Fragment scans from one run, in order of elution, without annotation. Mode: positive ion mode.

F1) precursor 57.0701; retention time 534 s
strong (>30%): 53.002

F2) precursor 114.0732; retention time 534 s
strong (>30%): 72.937 90.948 91.057
medium (5-30%): 72.081 73.047 108.958

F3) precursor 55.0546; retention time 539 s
strong (>30%): 53.039 55.055
medium (5-30%): 53.003

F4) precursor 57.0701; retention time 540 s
strong (>30%): 53.003

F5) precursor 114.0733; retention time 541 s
strong (>30%): 72.937 90.948 91.057
medium (5-30%): 72.081 73.047 108.958

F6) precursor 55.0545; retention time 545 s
strong (>30%): 53.039 55.055
medium (5-30%): 53.003

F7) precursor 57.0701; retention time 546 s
strong (>30%): 53.002
medium (5-30%): 55.018

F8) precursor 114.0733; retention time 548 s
strong (>30%): 72.937 90.948 91.057
medium (5-30%): 72.081 73.047 108.958

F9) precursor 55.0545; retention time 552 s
strong (>30%): 53.039 55.055
medium (5-30%): 53.003
weak (<5%): 51.023

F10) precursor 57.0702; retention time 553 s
strong (>30%): 53.003

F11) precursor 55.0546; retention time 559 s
strong (>30%): 53.039 55.055
medium (5-30%): 53.003

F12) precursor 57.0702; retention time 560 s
strong (>30%): 53.003

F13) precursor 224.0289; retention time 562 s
strong (>30%): 224.029
medium (5-30%): 199.044
weak (<5%): 92.079 139.982 145.052 156.998 159.014 201.060

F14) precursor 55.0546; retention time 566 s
strong (>30%): 53.039 55.055
medium (5-30%): 53.003

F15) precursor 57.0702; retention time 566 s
strong (>30%): 53.003

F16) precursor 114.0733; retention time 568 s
strong (>30%): 72.937 90.948 91.057
medium (5-30%): 72.081 73.047 108.958

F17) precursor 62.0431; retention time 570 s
strong (>30%): 62.043
medium (5-30%): 59.521

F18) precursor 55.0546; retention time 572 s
strong (>30%): 53.039 55.055
medium (5-30%): 53.003
weak (<5%): 51.023

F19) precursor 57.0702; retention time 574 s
strong (>30%): 53.003

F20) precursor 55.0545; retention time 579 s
strong (>30%): 53.039 55.055
medium (5-30%): 53.003

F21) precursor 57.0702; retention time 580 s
strong (>30%): 53.003

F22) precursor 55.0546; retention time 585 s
strong (>30%): 53.039 55.055
medium (5-30%): 53.003
weak (<5%): 51.023

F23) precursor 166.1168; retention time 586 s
strong (>30%): 120.081
medium (5-30%): 83.975 115.964 142.967
weak (<5%): 138.056 142.105

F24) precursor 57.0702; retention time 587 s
strong (>30%): 53.003

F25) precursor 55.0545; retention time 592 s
strong (>30%): 53.039 55.055
medium (5-30%): 53.003

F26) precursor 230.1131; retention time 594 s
strong (>30%): 168.093 184.088 213.087
medium (5-30%): 139.095 140.071 167.109 174.074 185.120 202.069 213.107
weak (<5%): 166.078 186.075 230.114

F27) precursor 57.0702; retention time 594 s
strong (>30%): 53.003

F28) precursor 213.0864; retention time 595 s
strong (>30%): 184.088 213.087
medium (5-30%): 166.078 168.093

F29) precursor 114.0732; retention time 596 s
strong (>30%): 72.937 90.948 91.057
medium (5-30%): 72.081 73.047 108.958

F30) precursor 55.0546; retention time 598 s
strong (>30%): 53.039 55.055
medium (5-30%): 53.003

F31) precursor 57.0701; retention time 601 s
strong (>30%): 53.003

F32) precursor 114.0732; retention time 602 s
strong (>30%): 72.937 90.948 91.057
medium (5-30%): 72.081 73.047 108.958

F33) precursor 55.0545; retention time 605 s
strong (>30%): 53.039 55.055
medium (5-30%): 53.002
weak (<5%): 51.023

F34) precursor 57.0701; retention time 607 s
strong (>30%): 53.003

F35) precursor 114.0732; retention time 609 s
strong (>30%): 72.937 90.948 91.057
medium (5-30%): 72.081 73.047 108.958

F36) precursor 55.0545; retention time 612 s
strong (>30%): 53.039 55.055
medium (5-30%): 53.003
weak (<5%): 51.023

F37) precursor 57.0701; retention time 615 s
strong (>30%): 53.003

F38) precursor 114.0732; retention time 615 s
strong (>30%): 72.937 90.948 91.057
medium (5-30%): 72.081 73.047 108.958

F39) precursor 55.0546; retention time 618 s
strong (>30%): 53.039 55.055
medium (5-30%): 53.003
weak (<5%): 51.023

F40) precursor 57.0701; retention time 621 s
strong (>30%): 53.003

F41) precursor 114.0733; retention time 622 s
strong (>30%): 72.937 90.948 91.057
medium (5-30%): 72.081 73.047 108.958

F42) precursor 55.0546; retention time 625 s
strong (>30%): 53.039 55.055
medium (5-30%): 53.003
weak (<5%): 51.023

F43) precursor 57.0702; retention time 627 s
strong (>30%): 53.003

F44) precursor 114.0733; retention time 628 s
strong (>30%): 72.937 90.948 91.057
medium (5-30%): 72.081 73.047 108.958
weak (<5%): 71.029

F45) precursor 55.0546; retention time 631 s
strong (>30%): 53.039 55.055
medium (5-30%): 53.003
weak (<5%): 51.023

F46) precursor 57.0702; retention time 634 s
strong (>30%): 53.003

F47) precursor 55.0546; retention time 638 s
strong (>30%): 53.039 55.055
medium (5-30%): 53.003
weak (<5%): 51.023

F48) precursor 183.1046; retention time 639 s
strong (>30%): 113.964 154.106
medium (5-30%): 72.937 113.023 118.967 131.974 139.095 140.071 141.079 141.959 155.090 159.969 183.104
weak (<5%): 90.948

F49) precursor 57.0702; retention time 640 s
strong (>30%): 53.003

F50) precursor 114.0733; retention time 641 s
strong (>30%): 72.937 90.948 91.057
medium (5-30%): 72.081 73.047 108.958

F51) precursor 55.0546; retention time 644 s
strong (>30%): 53.039 55.055
medium (5-30%): 53.003
weak (<5%): 51.023

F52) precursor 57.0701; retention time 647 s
strong (>30%): 53.003

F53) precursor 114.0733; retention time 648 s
strong (>30%): 72.937 91.057
medium (5-30%): 71.029 72.081 73.047 90.948 108.958

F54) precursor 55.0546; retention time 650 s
strong (>30%): 53.039 55.055
medium (5-30%): 53.003

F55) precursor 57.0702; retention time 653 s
strong (>30%): 53.003

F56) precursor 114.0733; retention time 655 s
strong (>30%): 72.937 91.057
medium (5-30%): 71.029 73.047 90.948 108.958
weak (<5%): 72.081

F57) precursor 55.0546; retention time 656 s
strong (>30%): 53.039 55.055
medium (5-30%): 53.003
weak (<5%): 51.023

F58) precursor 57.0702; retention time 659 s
strong (>30%): 53.003

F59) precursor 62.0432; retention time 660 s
strong (>30%): 62.043
medium (5-30%): 59.521
weak (<5%): 50.329 52.919 56.193 56.299

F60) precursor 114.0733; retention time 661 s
strong (>30%): 72.937 90.948 91.057
medium (5-30%): 71.029 72.081 73.047 108.958

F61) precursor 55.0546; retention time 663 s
strong (>30%): 53.039 55.055
medium (5-30%): 53.003
weak (<5%): 51.023

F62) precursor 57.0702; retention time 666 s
strong (>30%): 53.003

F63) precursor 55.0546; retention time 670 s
strong (>30%): 53.039 55.055
medium (5-30%): 53.003
weak (<5%): 51.023

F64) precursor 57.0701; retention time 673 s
strong (>30%): 53.003

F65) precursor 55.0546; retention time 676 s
strong (>30%): 53.039 55.055
medium (5-30%): 53.003
weak (<5%): 51.023

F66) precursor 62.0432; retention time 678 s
strong (>30%): 62.043
medium (5-30%): 59.521
weak (<5%): 52.038

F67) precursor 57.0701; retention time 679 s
strong (>30%): 53.003

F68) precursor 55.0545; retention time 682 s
strong (>30%): 53.039 55.055
medium (5-30%): 53.003

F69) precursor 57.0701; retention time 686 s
strong (>30%): 53.002

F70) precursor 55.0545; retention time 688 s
strong (>30%): 53.039 55.055
medium (5-30%): 53.003
weak (<5%): 51.023

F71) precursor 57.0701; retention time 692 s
strong (>30%): 53.003

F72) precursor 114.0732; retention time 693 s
strong (>30%): 72.937 90.948 91.057
medium (5-30%): 71.029 72.081 73.047 80.034 108.958
weak (<5%): 68.050 86.071

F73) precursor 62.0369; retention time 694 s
strong (>30%): 62.037
medium (5-30%): 58.998 59.521

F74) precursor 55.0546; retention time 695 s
strong (>30%): 53.039 55.055
medium (5-30%): 53.003
weak (<5%): 51.023

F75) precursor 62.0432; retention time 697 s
strong (>30%): 62.043
medium (5-30%): 59.521
weak (<5%): 56.980

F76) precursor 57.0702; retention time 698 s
strong (>30%): 53.003

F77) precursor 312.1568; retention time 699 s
strong (>30%): 294.243
medium (5-30%): 184.073 292.226
weak (<5%): 136.970 301.971

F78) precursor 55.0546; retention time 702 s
strong (>30%): 53.039 55.055
medium (5-30%): 53.003

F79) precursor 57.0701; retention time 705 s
strong (>30%): 53.003

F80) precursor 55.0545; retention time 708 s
strong (>30%): 53.039 55.055
medium (5-30%): 53.003

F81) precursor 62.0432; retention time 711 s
strong (>30%): 62.043
weak (<5%): 53.287 59.521

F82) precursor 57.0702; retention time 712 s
strong (>30%): 53.003

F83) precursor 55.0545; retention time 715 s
strong (>30%): 53.039 55.055
medium (5-30%): 53.003
weak (<5%): 51.023

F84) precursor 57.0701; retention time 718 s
strong (>30%): 53.003

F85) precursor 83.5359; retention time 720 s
strong (>30%): 55.055 56.050
medium (5-30%): 72.028 81.033

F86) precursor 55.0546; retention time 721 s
strong (>30%): 53.039 55.055
medium (5-30%): 53.003
weak (<5%): 51.023

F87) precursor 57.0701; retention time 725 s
strong (>30%): 53.003

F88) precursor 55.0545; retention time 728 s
strong (>30%): 53.039 55.055
medium (5-30%): 53.003
weak (<5%): 51.023

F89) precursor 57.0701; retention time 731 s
strong (>30%): 53.003

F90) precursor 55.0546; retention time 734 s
strong (>30%): 53.039 55.055
medium (5-30%): 53.003

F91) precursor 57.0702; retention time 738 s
strong (>30%): 53.003

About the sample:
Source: Homo sapiens
Preparation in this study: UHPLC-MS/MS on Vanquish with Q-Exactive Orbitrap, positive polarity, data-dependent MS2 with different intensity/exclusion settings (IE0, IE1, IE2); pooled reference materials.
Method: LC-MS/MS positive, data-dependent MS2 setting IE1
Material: serum
Study: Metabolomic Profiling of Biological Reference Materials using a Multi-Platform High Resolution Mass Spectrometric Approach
